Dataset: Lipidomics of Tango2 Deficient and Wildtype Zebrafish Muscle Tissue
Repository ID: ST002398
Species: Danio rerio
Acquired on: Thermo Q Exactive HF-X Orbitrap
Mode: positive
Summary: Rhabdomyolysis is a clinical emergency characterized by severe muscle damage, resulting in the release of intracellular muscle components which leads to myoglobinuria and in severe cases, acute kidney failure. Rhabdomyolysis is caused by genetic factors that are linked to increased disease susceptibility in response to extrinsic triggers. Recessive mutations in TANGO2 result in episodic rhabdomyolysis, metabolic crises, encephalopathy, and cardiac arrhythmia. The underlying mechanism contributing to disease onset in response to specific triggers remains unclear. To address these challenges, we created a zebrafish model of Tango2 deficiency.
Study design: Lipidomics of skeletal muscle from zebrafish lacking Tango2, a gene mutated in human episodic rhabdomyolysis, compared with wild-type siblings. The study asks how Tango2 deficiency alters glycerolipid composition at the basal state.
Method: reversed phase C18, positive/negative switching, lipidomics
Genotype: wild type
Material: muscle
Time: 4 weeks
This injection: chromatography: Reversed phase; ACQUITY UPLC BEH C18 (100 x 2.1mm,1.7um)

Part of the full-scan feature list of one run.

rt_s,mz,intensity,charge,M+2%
732,863.6172,2.2e7,-,-
732,659.5977,2.1e7,1,-
732,565.4258,2.1e7,-,-
732,363.2896,2.0e7,-,-
732,682.6325,1.4e7,1,-
732,879.5921,1.4e7,1,-
732,594.5820,1.3e7,-,-
732,558.5611,1.2e7,-,-
732,563.4099,1.2e7,-,-
732,616.5645,1.2e7,-,-
732,610.5912,1.0e7,1,-
732,791.5669,7.9e6,-,-
732,808.7038,7.9e6,-,-
732,1204.3359,6.7e6,-,-
732,664.6238,6.6e6,-,-
733,774.6014,9.0e7,1,18
733,865.7187,8.0e7,1,18
733,633.5822,7.1e7,1,10
733,664.5888,3.2e7,1,-
733,1266.1334,2.8e7,1,39
733,669.5443,1.7e7,1,-
733,908.6791,1.6e7,-,-
733,850.7043,1.0e7,-,-
733,924.7096,7.5e6,-,-
733,1246.1622,7.3e6,-,-
733,824.6157,7.1e6,-,-
733,837.6988,7.0e6,-,-
733,659.5611,6.1e6,-,-
733,951.7688,5.3e6,1,-
733,355.3209,5.2e6,-,-
733,683.6017,5.0e6,-,-
733,431.1344,4.8e6,-,-
734,832.6681,8.7e7,-,-
734,630.6189,6.8e7,1,10
734,810.6855,5.9e7,1,16
734,882.7215,2.0e7,-,-
734,612.6092,1.4e7,-,-
734,830.5723,9.0e6,-,-
734,606.5832,8.7e6,-,-
734,668.6200,8.3e6,-,-
734,749.5891,8.2e6,-,-
734,781.5577,7.0e6,-,-
734,804.5579,4.7e6,-,-
736,655.5670,8.3e7,1,14
736,591.5353,4.0e7,1,11
736,656.6194,3.0e7,1,43
736,945.7584,1.8e7,1,-
736,637.5559,1.8e7,-,-
736,818.6904,1.5e7,-,-
736,947.7729,1.4e7,1,-
736,638.6077,1.4e7,1,-
736,672.5940,1.3e7,-,-
736,626.5725,1.2e7,1,-
736,685.6151,1.2e7,-,-
736,677.5450,1.1e7,-,-
736,1008.7663,9.2e6,1,-
736,964.7701,7.9e6,-,-
736,311.2372,7.5e6,-,-
736,631.5284,7.2e6,-,-
737,851.7116,4.5e7,-,-
737,981.7777,2.9e7,1,-
737,958.7513,2.7e7,1,-
737,965.7813,2.4e7,1,21
737,822.6827,2.2e7,1,-
737,744.5898,2.1e7,1,-
737,846.6620,1.8e7,1,-
737,654.6161,1.8e7,-,-
737,790.5629,1.6e7,-,-
737,955.7624,1.6e7,-,-
737,850.6978,1.1e7,-,-
737,835.7171,1.0e7,-,-
737,660.6292,6.5e6,1,-
737,987.7626,5.9e6,-,-
737,643.5662,5.3e6,-,-
737,938.7551,5.0e6,-,-
737,395.3525,4.6e6,-,-
738,407.3160,6.8e7,1,-
738,604.6035,6.4e7,1,-
738,640.6021,6.3e7,1,-
738,784.6679,5.5e7,1,-
738,673.5760,3.2e7,1,-
738,864.7298,2.7e7,-,-
738,871.5743,2.1e7,1,-
738,631.5664,1.7e7,1,-
738,710.6668,1.6e7,-,-
738,333.2790,1.3e7,-,-
738,586.5930,1.3e7,-,-
738,919.7406,1.1e7,-,-
738,369.3369,1.1e7,-,-
738,692.6549,9.8e6,-,-
738,539.4104,9.6e6,-,-
738,680.5971,8.7e6,-,-
738,783.6338,8.2e6,-,-
738,697.5764,8.1e6,-,-
738,940.7687,8.1e6,-,-
738,862.6318,7.9e6,-,-
738,839.6188,6.8e6,-,-
738,878.6607,6.2e6,-,-
738,598.5919,5.5e6,-,-
738,831.5762,4.4e6,-,-
739,616.6035,6.2e7,1,-
739,880.6784,3.4e7,1,-
739,859.7262,3.3e7,1,18
739,430.1311,1.8e7,-,-
739,854.7221,1.3e7,-,-
739,852.6461,1.1e7,1,-
739,242.2843,1.1e7,-,-
739,872.6781,9.9e6,-,-
739,863.7171,6.0e6,-,-
739,821.6643,5.6e6,-,-
739,828.5564,4.6e6,-,-
741,479.1516,5.8e7,1,-
741,844.7070,9.9e6,-,-
741,690.6022,6.5e6,-,-
741,842.7167,6.1e6,-,-
741,565.5672,4.6e6,-,-
742,882.6925,9.2e7,1,-
742,972.7416,7.7e7,1,22
742,648.6292,3.9e7,1,-
742,614.5873,3.4e7,1,-
742,838.7147,3.1e7,-,-
742,772.2745,1.8e7,1,56
742,361.2740,1.7e7,-,-
742,970.7246,1.4e7,1,-
742,278.2845,1.3e7,-,-
742,619.4726,1.2e7,1,-
742,250.2532,1.1e7,-,-
742,887.6780,9.0e6,-,-
742,889.6336,8.9e6,-,-
742,676.6614,7.3e6,-,-
742,296.2950,7.2e6,-,-
742,652.5886,5.2e6,-,-
743,833.7116,6.9e7,1,-
743,852.7155,3.3e7,-,-
743,848.7370,2.6e7,1,-
743,942.7250,2.0e7,1,-
743,269.2266,1.3e7,-,-
743,901.7293,1.2e7,-,-
743,617.5506,1.0e7,1,-
743,663.4987,4.5e6,-,-
743,353.3054,4.4e6,-,-
745,910.6935,7.3e7,1,-
745,877.7297,6.2e7,1,-
745,640.6253,5.5e7,1,27
745,593.5987,4.7e7,1,-
745,622.6141,3.6e7,1,-
745,310.3106,2.2e7,-,-
745,568.4452,1.9e7,-,-
745,650.5812,9.3e6,-,-
745,596.5985,9.3e6,-,-
745,896.7410,7.2e6,-,-
745,309.3266,6.0e6,-,-
745,617.4569,5.9e6,-,-
745,915.6485,5.5e6,-,-
745,240.2323,5.4e6,-,-
746,670.6350,7.2e7,1,10
746,822.7191,4.5e7,1,-
746,652.6243,3.6e7,1,12
746,826.6332,2.1e7,-,-
746,660.6652,1.3e7,-,-
746,872.7303,1.2e7,-,-
746,727.5669,9.5e6,-,-
746,748.6210,5.9e6,-,-
746,651.6492,4.7e6,-,-
747,776.6531,6.8e7,1,15
747,823.6680,6.3e7,1,-
747,807.6928,3.9e7,1,13
747,634.6138,3.3e7,1,-
747,783.6752,1.8e7,-,-
747,996.7423,1.7e7,1,49
747,947.9124,1.2e7,1,-
748,884.7365,6.6e7,1,-
748,967.8810,3.8e7,1,28
748,657.5818,1.5e7,1,-
748,907.7413,1.1e7,-,-
748,887.7535,9.6e6,-,-
748,646.6107,6.0e6,-,-
748,585.4522,5.4e6,-,-
750,661.5770,6.7e7,1,12
750,858.7215,2.2e7,-,-
750,933.7592,1.3e7,-,-
750,873.7413,1.3e7,-,-
750,902.7370,1.3e7,-,-
750,608.5982,1.2e7,-,-
750,928.7548,1.1e7,-,-
750,572.5768,1.1e7,-,-
750,927.7448,1.1e7,-,-
750,826.7009,8.1e6,-,-
750,624.6285,6.4e6,-,-
750,267.2109,5.4e6,-,-
750,905.7240,5.0e6,-,-
750,969.7769,5.0e6,-,-
750,971.7732,4.9e6,-,-
750,429.3731,4.2e6,-,-
751,865.6329,9.5e7,1,19
751,1022.7582,6.4e7,1,27
751,934.7527,4.6e7,1,-
751,881.6067,4.4e7,1,26
751,906.6934,3.9e7,1,-
751,631.5659,2.8e7,1,-
